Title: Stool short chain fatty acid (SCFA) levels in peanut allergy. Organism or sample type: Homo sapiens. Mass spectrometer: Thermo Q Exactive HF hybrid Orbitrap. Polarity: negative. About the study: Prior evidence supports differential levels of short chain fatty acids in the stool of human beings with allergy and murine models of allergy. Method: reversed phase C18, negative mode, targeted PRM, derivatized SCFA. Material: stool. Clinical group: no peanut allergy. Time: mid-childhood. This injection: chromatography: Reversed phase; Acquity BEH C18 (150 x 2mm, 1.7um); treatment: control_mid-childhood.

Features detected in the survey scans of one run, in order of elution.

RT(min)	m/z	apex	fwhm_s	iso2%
8.63	483.997	1.3e4	3	-
8.63	343.907	6.6e3	18	-
8.64	450.102	2.2e4	3	-
8.64	455.094	1.7e4	3	-
8.64	325.097	7.9e3	6	-
8.64	221.921	7.8e3	1	-
8.64	485.995	7.3e3	1	-
8.64	171.066	6.1e3	7	-
8.64	249.016	6.0e3	13	-
8.64	260.005	6.0e3	9	-
8.64	346.137	1.8e4	3	-
8.64	219.923	1.3e4	3	-
8.64	170.987	9.8e3	6	-
8.64	409.051	6.6e3	3	-
8.65	373.156	1.2e4	3	-
8.65	388.104	1.0e4	3	-
8.65	378.148	8.4e3	1	-
8.65	373.091	7.9e3	2	-
8.65	377.045	7.5e3	6	-
8.65	236.759	7.6e3	4	-
8.65	409.015	6.5e3	3	-
8.65	317.831	6.0e3	2	-
8.65	299.033	5.7e3	4	-
8.66	379.004	7.9e3	18	-
8.66	254.892	7.4e3	4	-
8.66	227.967	6.8e3	6	-
8.66	215.013	8.1e3	17	-
8.66	207.985	6.6e3	5	-
8.66	222.911	6.4e3	4	-
8.66	429.860	6.3e3	2	-
8.66	260.005	5.9e3	3	-
8.66	260.981	5.9e3	11	-
8.66	307.142	5.6e3	2	-
8.67	285.114	9.3e3	2	-
8.67	174.997	7.5e3	9	-
8.67	403.022	6.5e3	2	-
8.68	235.991	2.2e4	6	-
8.68	333.939	7.1e3	13	-
8.68	229.901	5.8e3	2	-
8.68	170.987	1.3e4	2	-
8.68	382.999	7.4e3	6	-
8.68	154.995	6.7e3	16	-
8.69	269.026	8.1e3	33	-
8.69	155.931	7.3e3	14	-
8.69	443.017	5.7e3	3	-
8.70	186.929	6.1e3	8	-
8.70	228.964	7.4e3	37	-
8.70	275.906	6.5e3	16	-
8.70	405.001	6.1e3	4	-
8.70	442.210	1.1e4	2	-
8.70	219.845	8.1e3	9	-
8.70	259.934	7.2e3	8	-
8.70	226.901	6.2e3	2	-
8.70	261.893	6.0e3	9	-
8.71	174.997	8.9e3	14	-
8.71	189.889	6.6e3	12	-
8.71	325.012	6.1e3	3	-
8.71	244.099	7.4e3	2	-
8.71	188.933	6.8e3	2	-
8.72	300.992	1.9e4	34	-
8.72	208.073	6.7e3	6	-
8.72	184.895	6.1e3	11	-
8.72	343.003	6.0e3	3	-
8.73	322.887	6.4e3	8	-
8.73	488.829	6.2e3	6	-
8.73	409.051	5.9e3	3	-
8.73	367.040	5.8e3	5	-
8.73	293.026	6.7e3	6	-
8.73	352.873	5.6e3	6	-
8.73	217.164	1.7e4	3	-
8.74	165.019	1.4e4	60	-
8.74	429.860	6.4e3	5	-
8.74	195.924	5.7e3	3	-
8.74	386.119	1.3e4	3	-
8.74	166.907	6.6e3	7	-
8.75	305.007	2.2e4	30	-
8.75	216.013	6.7e3	3	-
8.75	333.899	6.6e3	16	-
8.75	403.022	6.2e3	7	-
8.75	379.041	5.8e3	5	-
8.75	280.094	5.5e3	1	-
8.75	252.994	6.6e3	8	-
8.76	158.892	6.4e3	8	-
8.76	317.831	5.8e3	2	-
8.76	222.911	7.4e3	4	-
8.76	329.043	7.1e3	29	-
8.77	171.066	6.3e3	6	-
8.77	245.005	5.9e3	7	-
8.77	327.992	5.8e3	2	-
8.78	185.006	6.9e3	13	-
8.78	201.054	6.7e3	6	-
8.78	307.875	6.6e3	1	-
8.78	151.039	5.8e3	2	-
8.78	322.116	1.7e4	3	-
8.78	390.095	8.8e3	1	-
8.78	164.996	8.1e3	17	-
8.78	183.007	7.0e3	3	-
8.78	207.984	6.5e3	6	-
8.79	305.188	1.1e4	3	-
8.79	306.983	1.7e4	8	-
